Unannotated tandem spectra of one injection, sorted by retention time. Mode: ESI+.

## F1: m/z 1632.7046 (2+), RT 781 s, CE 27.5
top [over 60%] at m/z 627.5352 751.5240 810.6017.
high [25 to 60%] at m/z 811.6104.
mid [5 to 25%] at m/z 242.9079 282.7458 509.4962 628.5422 1158.8513 1784.1057 2006.6942 2846.0322.

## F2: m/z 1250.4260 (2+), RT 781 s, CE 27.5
top [over 60%] at m/z 627.5331 650.5884 751.5258 774.5845 810.6068.
high [25 to 60%] at m/z 605.5546 752.5355 775.5919 811.6031 833.6535.
mid [5 to 25%] at m/z 197.6635 249.5045 1010.9150 1275.3787.

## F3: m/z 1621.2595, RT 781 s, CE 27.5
top [over 60%] at m/z 650.5862.
high [25 to 60%] at m/z 627.5313 774.5802.
mid [5 to 25%] at m/z 146.9823 198.0887 529.5846 605.5527 733.8212 751.5304 810.6017 833.6550 1174.6849 1529.0216.
low [up to 5%] at m/z 338.8955.

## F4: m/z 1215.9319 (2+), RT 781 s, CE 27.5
top [over 60%] at m/z 627.5332 650.5865 751.5228 774.5820 810.5994.
high [25 to 60%] at m/z 605.5529 651.5907 775.5858 811.6067 833.6544.
mid [5 to 25%] at m/z 628.5378 752.5333 834.6550 1495.1208.

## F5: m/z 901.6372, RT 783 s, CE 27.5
top [over 60%] at m/z 650.5858.
high [25 to 60%] at m/z 86.0969 774.5760.
mid [5 to 25%] at m/z 71.0274 91.9496 146.9825 531.1240 539.1474 594.5720 833.6433.

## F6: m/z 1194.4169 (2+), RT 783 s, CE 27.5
top [over 60%] at m/z 184.0738.
high [25 to 60%] at m/z 638.4477 658.2381 751.5299 810.5978 871.2201 953.8055.
mid [5 to 25%] at m/z 831.4859.

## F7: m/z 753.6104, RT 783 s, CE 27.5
top [over 60%] at m/z 184.0737.
mid [5 to 25%] at m/z 91.9486 91.9549.
low [up to 5%] at m/z 85.9254 90.0640 219.2116 588.5699.

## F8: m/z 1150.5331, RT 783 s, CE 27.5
top [over 60%] at m/z 91.9513 810.5925.
high [25 to 60%] at m/z 146.9821 627.5307.
mid [5 to 25%] at m/z 86.0964 152.0462 222.9360 341.3432 576.4622 655.1611 659.4437 751.5321 781.8972 960.8478.

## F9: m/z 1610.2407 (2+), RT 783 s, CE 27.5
top [over 60%] at m/z 627.5356 810.6047.
high [25 to 60%] at m/z 355.3246 375.3079 508.9119 599.8228 605.5532 634.8983 751.5300 876.2042 963.6196 1227.8146 1513.0107.

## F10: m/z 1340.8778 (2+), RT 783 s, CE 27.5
top [over 60%] at m/z 627.5368 810.5956.
high [25 to 60%] at m/z 517.0242 751.5306 811.6115 812.6111 2245.3667.
mid [5 to 25%] at m/z 207.0623 306.8952 1231.1515.

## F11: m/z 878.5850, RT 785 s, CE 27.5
top [over 60%] at m/z 146.9822 627.5345.
high [25 to 60%] at m/z 86.0967 751.5270 810.6013.
mid [5 to 25%] at m/z 605.5529.

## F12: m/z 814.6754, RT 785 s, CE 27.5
top [over 60%] at m/z 184.0740.

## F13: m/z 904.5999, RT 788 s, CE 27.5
top [over 60%] at m/z 91.9509 146.9822 653.5493.
high [25 to 60%] at m/z 86.0968 631.5657.
mid [5 to 25%] at m/z 65.8997 571.1651 602.9418 777.5313 836.6140.

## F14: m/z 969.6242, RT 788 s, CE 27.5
top [over 60%] at m/z 91.9524 650.5846 774.5769.
high [25 to 60%] at m/z 146.9821 407.7785 456.9249 908.4688.
mid [5 to 25%] at m/z 88.9654 139.9556 166.0867 308.9194.

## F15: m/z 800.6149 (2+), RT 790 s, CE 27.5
top [over 60%] at m/z 184.0738.

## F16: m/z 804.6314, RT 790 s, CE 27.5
top [over 60%] at m/z 184.0740 804.6342.
mid [5 to 25%] at m/z 68.9488 91.9511 246.1125 258.8798 309.9833 779.1857.
low [up to 5%] at m/z 76.9184 287.0860.

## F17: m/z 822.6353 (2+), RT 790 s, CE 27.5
top [over 60%] at m/z 184.0738.
low [up to 5%] at m/z 639.5310.

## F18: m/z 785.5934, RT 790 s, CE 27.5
top [over 60%] at m/z 184.0739.
low [up to 5%] at m/z 86.0967.

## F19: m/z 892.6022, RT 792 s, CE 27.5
top [over 60%] at m/z 146.9819.
high [25 to 60%] at m/z 86.0966 91.9502 627.5315.
mid [5 to 25%] at m/z 263.0130 308.1948 377.9196 405.2213 619.2876 629.5873 810.6095.

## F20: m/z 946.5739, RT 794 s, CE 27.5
top [over 60%] at m/z 146.9821 627.5343.
high [25 to 60%] at m/z 86.0968 605.5529 751.5226 810.6007.
mid [5 to 25%] at m/z 87.9917 91.9483 91.9542 195.9178 779.3489.

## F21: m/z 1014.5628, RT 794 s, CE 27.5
top [over 60%] at m/z 91.9509 146.9827 627.5323 751.5226 810.6002.
mid [5 to 25%] at m/z 76.0129 86.0970 404.4731 407.7791 911.3439.

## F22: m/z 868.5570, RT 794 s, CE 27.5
top [over 60%] at m/z 91.9503 146.9824 627.5332.
high [25 to 60%] at m/z 751.5255.
mid [5 to 25%] at m/z 86.0971 87.9576 171.8695 351.9340 435.8845 758.1573 810.5953.

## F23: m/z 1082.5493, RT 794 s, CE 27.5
top [over 60%] at m/z 146.9821 627.5325 810.5945.
high [25 to 60%] at m/z 486.7769 751.5235.
mid [5 to 25%] at m/z 76.9511 86.0969 90.9807 101.9738 278.9799 323.1818.

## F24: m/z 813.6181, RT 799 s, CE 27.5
top [over 60%] at m/z 184.0739.
mid [5 to 25%] at m/z 86.0966 185.0775.
low [up to 5%] at m/z 91.9519.

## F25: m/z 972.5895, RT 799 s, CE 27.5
top [over 60%] at m/z 91.9493 146.9824 653.5432.
high [25 to 60%] at m/z 86.0966 282.7708 374.9167 777.5436.
mid [5 to 25%] at m/z 109.8856.

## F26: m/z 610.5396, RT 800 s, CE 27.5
top [over 60%] at m/z 610.5417.
low [up to 5%] at m/z 91.9480 91.9531 110.0571 299.2597 321.2426 346.3357 368.3181 473.8081 591.2918.

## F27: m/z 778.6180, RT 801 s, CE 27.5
top [over 60%] at m/z 778.6187.
high [25 to 60%] at m/z 387.2908.
mid [5 to 25%] at m/z 91.9540 93.0707 163.9190 392.2946 399.6922 676.9546.
low [up to 5%] at m/z 57.0291.

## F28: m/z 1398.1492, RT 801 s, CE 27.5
top [over 60%] at m/z 146.9823 627.5312 751.5225.
high [25 to 60%] at m/z 138.0385 165.0952 377.1800 678.0840 810.5878 950.7922 1128.1268.

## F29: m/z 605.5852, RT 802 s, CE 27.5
top [over 60%] at m/z 91.9485 91.9545 299.2596 346.3336.
high [25 to 60%] at m/z 57.0704 81.0700 95.0858 97.1019 121.1021 134.0301 206.9537 206.9997 427.0603 570.5429.

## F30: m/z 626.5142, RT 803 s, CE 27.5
top [over 60%] at m/z 91.9520.
high [25 to 60%] at m/z 226.1845 262.2541 276.8310 336.6806 489.4109 596.4163.
mid [5 to 25%] at m/z 72.0154 109.9227 125.0554 228.0784 324.8862 343.8060.

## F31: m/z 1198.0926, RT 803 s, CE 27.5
top [over 60%] at m/z 610.5417.

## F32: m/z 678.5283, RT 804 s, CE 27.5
top [over 60%] at m/z 91.9496 610.5411.
high [25 to 60%] at m/z 77.0783 80.0344 201.2436.

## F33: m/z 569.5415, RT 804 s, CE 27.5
top [over 60%] at m/z 57.0703 71.0859 95.0859 569.5410.
high [25 to 60%] at m/z 69.0702 81.0702 83.0859 85.1014 91.9480 91.9535 109.1018 213.9536 225.2236 370.7401.

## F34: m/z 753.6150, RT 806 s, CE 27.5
top [over 60%] at m/z 184.0739.
mid [5 to 25%] at m/z 86.0649 91.9498 92.8702 130.0673.
low [up to 5%] at m/z 85.0554.

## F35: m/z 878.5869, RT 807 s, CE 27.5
top [over 60%] at m/z 146.9821 627.5337.
high [25 to 60%] at m/z 86.0966 605.5508 751.5283 810.5998.
mid [5 to 25%] at m/z 91.9532 141.1218 258.8557 323.7117 331.2258 408.2625 437.9006 460.9549.

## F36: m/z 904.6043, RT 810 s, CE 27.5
top [over 60%] at m/z 146.9821 653.5501.
high [25 to 60%] at m/z 86.0967 91.9482 631.5693 777.5383 836.6093.
mid [5 to 25%] at m/z 91.9537 115.0416 124.0125 383.0551 510.8195.

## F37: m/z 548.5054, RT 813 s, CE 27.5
top [over 60%] at m/z 91.9510.
high [25 to 60%] at m/z 218.1820 343.7260.

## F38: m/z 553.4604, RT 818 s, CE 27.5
top [over 60%] at m/z 91.9503 553.4635.
mid [5 to 25%] at m/z 52.3459 53.6072 75.5518 89.1691 114.3115 144.5166 377.4282.

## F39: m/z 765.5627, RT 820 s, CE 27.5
top [over 60%] at m/z 203.1186 235.0903 709.4983.
high [25 to 60%] at m/z 91.9518 120.0813 146.0603 236.0988.
mid [5 to 25%] at m/z 85.0526 152.0533 161.0714 189.1031 569.2070 599.4161 677.9559.

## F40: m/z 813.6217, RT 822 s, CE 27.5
top [over 60%] at m/z 184.0739.
mid [5 to 25%] at m/z 91.9510 185.0777.

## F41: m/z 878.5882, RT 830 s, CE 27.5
top [over 60%] at m/z 91.9497 146.9822.
high [25 to 60%] at m/z 86.0967 627.5304 751.5222 810.5884.
mid [5 to 25%] at m/z 100.8672 352.9058 475.7106 772.3241 804.0518.

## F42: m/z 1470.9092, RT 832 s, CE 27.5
top [over 60%] at m/z 204.0873 264.2693.
high [25 to 60%] at m/z 126.0553 186.0766.
mid [5 to 25%] at m/z 138.0555 144.0659 168.0655 252.2694 282.2813 290.0877 618.6191.
low [up to 5%] at m/z 366.1401 600.5994 1442.0021.

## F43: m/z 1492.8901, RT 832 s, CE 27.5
top [over 60%] at m/z 1185.7977.
mid [5 to 25%] at m/z 982.7177.

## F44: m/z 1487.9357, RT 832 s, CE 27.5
top [over 60%] at m/z 204.0873.
high [25 to 60%] at m/z 186.0767 264.2697.
mid [5 to 25%] at m/z 126.0556 138.0557 144.0660 168.0663 282.2791 290.0873 479.9073 618.6161 700.9459 925.0655 1216.1860.

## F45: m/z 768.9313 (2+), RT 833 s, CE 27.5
top [over 60%] at m/z 352.0630 1185.8031.
high [25 to 60%] at m/z 184.0746.
mid [5 to 25%] at m/z 108.0567 131.0901 201.8082 645.1553 1186.8096.

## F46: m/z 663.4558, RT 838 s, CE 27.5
top [over 60%] at m/z 495.2661.
high [25 to 60%] at m/z 91.9541 551.3291.
mid [5 to 25%] at m/z 53.0691 67.0409 75.1032 91.9482 193.0151 439.2028.

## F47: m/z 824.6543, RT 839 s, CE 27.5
top [over 60%] at m/z 184.0739.
mid [5 to 25%] at m/z 91.9534 146.9822.
low [up to 5%] at m/z 86.0968.

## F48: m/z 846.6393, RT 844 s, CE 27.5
top [over 60%] at m/z 184.0738.
high [25 to 60%] at m/z 91.9511.
mid [5 to 25%] at m/z 59.9251 86.0970 146.9821 160.8131 194.8833 275.9339.

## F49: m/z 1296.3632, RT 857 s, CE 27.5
top [over 60%] at m/z 91.9539.
high [25 to 60%] at m/z 221.7982 238.7660 349.1231 359.0293 378.3413 840.8874.

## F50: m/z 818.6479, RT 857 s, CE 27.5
top [over 60%] at m/z 818.6512.
high [25 to 60%] at m/z 91.9531 184.0743.
mid [5 to 25%] at m/z 85.9501 271.1736 325.3981 392.4125 520.7539 733.5550.

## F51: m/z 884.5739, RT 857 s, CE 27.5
top [over 60%] at m/z 884.5817.
mid [5 to 25%] at m/z 91.9488 91.9537 156.0693 243.9956 471.9712 651.4630 856.4612.

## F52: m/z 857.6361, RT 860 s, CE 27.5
top [over 60%] at m/z 91.9525.
high [25 to 60%] at m/z 312.0328 498.7559 512.2784.

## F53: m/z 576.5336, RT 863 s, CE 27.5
top [over 60%] at m/z 91.9491.
high [25 to 60%] at m/z 77.0083 145.1301 392.2568 533.8859.

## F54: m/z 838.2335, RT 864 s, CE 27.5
top [over 60%] at m/z 184.0742.
high [25 to 60%] at m/z 91.9499 91.9549 146.9822 152.0489 191.2051 245.1187 357.0680.
mid [5 to 25%] at m/z 68.9538.

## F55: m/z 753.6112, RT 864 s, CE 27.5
top [over 60%] at m/z 184.0741.
mid [5 to 25%] at m/z 69.0028 70.9969 91.9481 91.9541 115.0573 342.2574 419.1313 560.9332.

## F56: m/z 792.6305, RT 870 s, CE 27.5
top [over 60%] at m/z 792.6379.
mid [5 to 25%] at m/z 91.9512 104.8812 108.8428 184.0741 290.9448 648.7461.

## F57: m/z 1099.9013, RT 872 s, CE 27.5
top [over 60%] at m/z 91.9512.
mid [5 to 25%] at m/z 459.7447 466.2885 547.1060 551.8275 569.4278 704.6449 778.7215.

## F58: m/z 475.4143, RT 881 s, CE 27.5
top [over 60%] at m/z 107.0497.
high [25 to 60%] at m/z 62.9822 91.9500 149.0601 298.8000 339.1563.
mid [5 to 25%] at m/z 435.4865.

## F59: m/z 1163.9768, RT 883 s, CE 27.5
top [over 60%] at m/z 633.5098.
high [25 to 60%] at m/z 91.9501.
mid [5 to 25%] at m/z 91.9555 94.9285 156.8376 168.9472 402.8499 433.3276 652.6105 743.6256.

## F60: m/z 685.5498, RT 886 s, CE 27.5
top [over 60%] at m/z 91.9523.
high [25 to 60%] at m/z 70.9599 405.9333.

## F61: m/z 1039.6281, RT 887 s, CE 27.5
top [over 60%] at m/z 652.6022 776.5948.
high [25 to 60%] at m/z 835.6702.
mid [5 to 25%] at m/z 86.0966 91.9509 146.9822 652.4987.
low [up to 5%] at m/z 145.0907 213.1325 232.9683 620.6773 630.6141 652.1462 761.0463.

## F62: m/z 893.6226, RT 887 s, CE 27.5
top [over 60%] at m/z 652.6025 776.5974.
high [25 to 60%] at m/z 86.0968.
mid [5 to 25%] at m/z 91.9493 146.9816 184.0742 243.2273 287.7286 385.1823 400.3195 614.8921 755.2042 835.6604 860.0384.

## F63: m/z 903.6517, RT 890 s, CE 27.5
top [over 60%] at m/z 652.6021.
high [25 to 60%] at m/z 776.5946.
mid [5 to 25%] at m/z 86.0966 146.9822 835.6679.

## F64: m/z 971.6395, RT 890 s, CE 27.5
top [over 60%] at m/z 652.6022 776.5952.
mid [5 to 25%] at m/z 86.0967 91.9486 91.9549 146.9821 652.7119 835.6702.

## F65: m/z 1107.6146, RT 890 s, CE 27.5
top [over 60%] at m/z 652.6022 776.5955.
high [25 to 60%] at m/z 835.6630.
mid [5 to 25%] at m/z 86.0968 91.9498 96.1033 99.0250 146.9825 155.1900 365.3936 397.8362 486.5295 1042.7260.

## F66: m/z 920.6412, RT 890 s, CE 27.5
top [over 60%] at m/z 652.6002 776.5944.
high [25 to 60%] at m/z 86.0968.
mid [5 to 25%] at m/z 70.0669 91.9501 146.9824 835.6633.

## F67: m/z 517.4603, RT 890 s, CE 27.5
top [over 60%] at m/z 517.4633.
mid [5 to 25%] at m/z 91.9526.
low [up to 5%] at m/z 57.0703 78.9508 149.0971 209.1176 224.7764 280.2836.

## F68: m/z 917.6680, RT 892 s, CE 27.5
top [over 60%] at m/z 652.6026.
high [25 to 60%] at m/z 776.5934.
mid [5 to 25%] at m/z 86.0967 91.9492 146.9827 184.0750 221.1756 331.7783 469.1185 835.6678 850.5026.

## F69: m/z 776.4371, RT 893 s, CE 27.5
top [over 60%] at m/z 184.0735 239.0959 652.6038.
high [25 to 60%] at m/z 91.9489 167.0560 225.0440 240.0944 241.0938 352.0621.
mid [5 to 25%] at m/z 91.9551 226.0446 227.0412 299.0641 301.0604.

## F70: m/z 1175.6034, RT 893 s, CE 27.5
top [over 60%] at m/z 652.6018 776.5892.
high [25 to 60%] at m/z 91.9497 835.6594.
mid [5 to 25%] at m/z 86.0968 91.9557 402.4426 404.9199 441.7519 554.3774.

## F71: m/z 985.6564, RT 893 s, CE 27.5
top [over 60%] at m/z 652.6024.
high [25 to 60%] at m/z 91.9500 776.5837.
mid [5 to 25%] at m/z 86.0968 755.0623 847.4022.

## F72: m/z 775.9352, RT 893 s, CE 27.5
top [over 60%] at m/z 184.0740.
high [25 to 60%] at m/z 167.0561 225.0435 239.0954 241.0929.
mid [5 to 25%] at m/z 91.0578 91.9485 221.0853 226.0436 227.0407 240.0957 299.0630 301.0594 352.0604.

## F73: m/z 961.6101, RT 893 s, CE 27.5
top [over 60%] at m/z 91.9528 652.6014 776.5943.
high [25 to 60%] at m/z 835.6605.
mid [5 to 25%] at m/z 86.0965 126.8316 131.1310 146.9813 467.5204 786.8319.

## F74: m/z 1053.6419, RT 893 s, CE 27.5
top [over 60%] at m/z 652.6000 776.5890.
high [25 to 60%] at m/z 91.9531 835.6638.
mid [5 to 25%] at m/z 86.0966 242.9537 252.3083 429.0942 516.9246 791.3270.

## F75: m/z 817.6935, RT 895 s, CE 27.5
top [over 60%] at m/z 184.0739.
mid [5 to 25%] at m/z 185.0775 186.0782.
low [up to 5%] at m/z 86.0966.

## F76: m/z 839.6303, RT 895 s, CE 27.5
top [over 60%] at m/z 146.9821.
high [25 to 60%] at m/z 86.0967 91.9483 91.9548 184.0741 656.5696.
mid [5 to 25%] at m/z 192.9532 323.2106 399.2032 498.1273 654.6093.

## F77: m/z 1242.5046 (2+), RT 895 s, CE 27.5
top [over 60%] at m/z 652.6016 776.5959 835.6691.
high [25 to 60%] at m/z 653.6069 777.5941.
mid [5 to 25%] at m/z 207.4699 243.6844 327.9750 479.0163 718.1046 836.6850 1128.1891 1220.4939 2298.6111.

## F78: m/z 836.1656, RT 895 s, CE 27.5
top [over 60%] at m/z 652.6017.
high [25 to 60%] at m/z 86.0967 146.9822 653.6068 776.5945.
mid [5 to 25%] at m/z 91.9510 777.6004.

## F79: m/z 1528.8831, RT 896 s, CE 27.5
top [over 60%] at m/z 1200.8070.
high [25 to 60%] at m/z 107.5962 131.5463 283.7145 352.0648 835.6631 1009.1270 1196.7622 1199.8080.
mid [5 to 25%] at m/z 124.8154.

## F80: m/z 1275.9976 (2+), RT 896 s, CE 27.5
top [over 60%] at m/z 652.6019 776.5958 835.6699.
high [25 to 60%] at m/z 653.6090 836.6824 1085.9353 1290.2242.
mid [5 to 25%] at m/z 246.7046 556.8138 579.0179 619.3305 684.5359 758.2906 761.7804.

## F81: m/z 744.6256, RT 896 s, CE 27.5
top [over 60%] at m/z 184.0739.
mid [5 to 25%] at m/z 91.9498 91.9549 107.1241 289.8712 320.2541 582.4266.
low [up to 5%] at m/z 327.7710.

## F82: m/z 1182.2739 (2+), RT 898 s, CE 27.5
top [over 60%] at m/z 652.6056 776.5956 1199.8159.
high [25 to 60%] at m/z 653.6069 835.6708 1115.7269 1200.8026 1484.7520 1796.1040.
mid [5 to 25%] at m/z 194.2242 242.0848 287.4263 442.9172 857.2012.

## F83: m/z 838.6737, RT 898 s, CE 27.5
top [over 60%] at m/z 146.9823.
high [25 to 60%] at m/z 86.0967 655.5984.
mid [5 to 25%] at m/z 91.9527 184.0738 633.5789 653.6104 654.6052 779.5819 801.0900.
low [up to 5%] at m/z 117.0587 193.1300 602.9272 652.5007.

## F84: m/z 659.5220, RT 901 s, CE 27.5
top [over 60%] at m/z 659.5132.
high [25 to 60%] at m/z 91.9494 91.9548.
mid [5 to 25%] at m/z 58.8936 177.2267 234.2396 437.3651.

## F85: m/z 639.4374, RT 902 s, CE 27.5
top [over 60%] at m/z 452.3635.
high [25 to 60%] at m/z 91.9485 91.9537.
mid [5 to 25%] at m/z 435.9860.

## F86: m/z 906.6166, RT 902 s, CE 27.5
top [over 60%] at m/z 146.9821 655.5640.
high [25 to 60%] at m/z 86.0968 91.9495 91.9547 779.5563 838.6269.
mid [5 to 25%] at m/z 81.0953 145.8372 216.7503 269.1566 460.3383 618.4716 633.5817.

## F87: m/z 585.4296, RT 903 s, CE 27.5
top [over 60%] at m/z 149.0971 585.4297.
high [25 to 60%] at m/z 91.9500 91.9554 299.1505.
mid [5 to 25%] at m/z 84.0430 297.1821 321.0805.

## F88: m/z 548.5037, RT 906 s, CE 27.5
top [over 60%] at m/z 91.9491.
high [25 to 60%] at m/z 53.2596 62.4463 65.6109 102.1811 311.5169 353.0554 405.1201.

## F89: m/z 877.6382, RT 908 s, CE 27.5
top [over 60%] at m/z 626.5869.
high [25 to 60%] at m/z 750.5797.
mid [5 to 25%] at m/z 86.0967 91.9524 146.9823 184.0743 809.6536.

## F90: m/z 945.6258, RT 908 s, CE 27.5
top [over 60%] at m/z 626.5862 750.5801.
mid [5 to 25%] at m/z 77.9824 82.9735 86.0969 91.9536 146.9821 158.0381 227.8101 284.8563 809.6498.

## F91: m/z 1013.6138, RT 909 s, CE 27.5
top [over 60%] at m/z 91.9515 626.5897 750.5792.
high [25 to 60%] at m/z 809.6479.
mid [5 to 25%] at m/z 146.9818 464.5697 543.0245.

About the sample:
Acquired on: Thermo Q Exactive Orbitrap
Study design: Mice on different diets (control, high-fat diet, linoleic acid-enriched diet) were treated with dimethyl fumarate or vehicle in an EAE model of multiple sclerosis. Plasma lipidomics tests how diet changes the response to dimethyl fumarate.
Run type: pooled QC
This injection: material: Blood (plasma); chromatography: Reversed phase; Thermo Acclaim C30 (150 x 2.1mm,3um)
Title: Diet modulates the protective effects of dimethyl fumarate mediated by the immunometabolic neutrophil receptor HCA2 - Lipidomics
